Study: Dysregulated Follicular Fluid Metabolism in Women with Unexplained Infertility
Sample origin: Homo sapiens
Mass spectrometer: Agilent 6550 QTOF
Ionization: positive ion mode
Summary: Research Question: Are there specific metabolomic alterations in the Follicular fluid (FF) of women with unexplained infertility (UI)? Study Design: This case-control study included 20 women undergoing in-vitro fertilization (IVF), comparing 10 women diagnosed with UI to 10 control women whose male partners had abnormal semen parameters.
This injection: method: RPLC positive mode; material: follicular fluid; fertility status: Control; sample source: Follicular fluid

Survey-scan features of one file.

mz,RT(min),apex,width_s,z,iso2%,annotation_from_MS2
360.2881,6.88,1.1e5,106,-,-,
341.2665,6.88,9.0e4,31,-,-,
135.1161,6.88,8.3e4,38,1,-,C10H15+
151.0959,6.88,5.4e4,35,1,-,
281.2246,6.88,4.5e4,38,1,-,
390.3186,6.88,2.7e4,31,1,-,
288.2879,6.88,2.5e4,38,1,-,
209.1888,6.88,2.4e4,41,1,-,
149.1313,6.88,2.3e4,22,1,-,
121.1006,6.88,1.7e4,43,-,-,
317.2439,6.92,5.6e5,42,1,2,
299.2353,6.92,1.4e5,38,1,-,
109.0643,6.92,4.5e4,51,1,-,
105.0691,6.92,4.2e4,89,-,-,
253.2141,6.92,3.1e4,42,1,90,
128.0613,6.92,3.0e4,106,-,-,
153.1367,6.92,2.5e4,16,-,-,
133.0849,6.92,2.0e4,35,-,-,
273.2190,6.92,1.7e4,47,1,-,
145.1002,6.92,1.7e4,109,1,-,
315.2317,6.98,1.0e7,57,1,-,C21H31O2+
337.2124,6.98,2.4e5,35,1,-,
368.2776,6.98,2.1e5,35,1,-,C21H38NO4+
297.2201,6.98,1.5e5,41,1,-,C21H29O+
629.4527,6.98,1.2e5,29,1,15,C42H61O4+
615.3993,6.98,4.2e4,21,1,11,
115.0537,6.98,3.6e4,135,-,-,
608.3806,6.98,2.2e4,13,-,-,
159.1158,6.98,1.6e4,109,1,-,
279.2089,7.03,3.2e4,51,1,-,
344.2773,7.09,8.1e4,37,1,-,
425.2849,7.18,1.8e5,32,1,-,
420.3294,7.18,1.1e5,32,-,-,
195.1211,7.18,2.8e4,35,1,-,
163.0377,7.18,2.7e4,41,1,-,
385.2925,7.18,1.6e4,36,-,-,
609.2782,7.25,1.0e6,35,1,7,Reserpine; C33H40N2O9 [M+H]+
149.0230,7.25,9.1e5,39,1,1,C8H5O3+
301.1399,7.25,5.7e5,36,1,2,
279.1577,7.25,3.2e5,39,1,-,
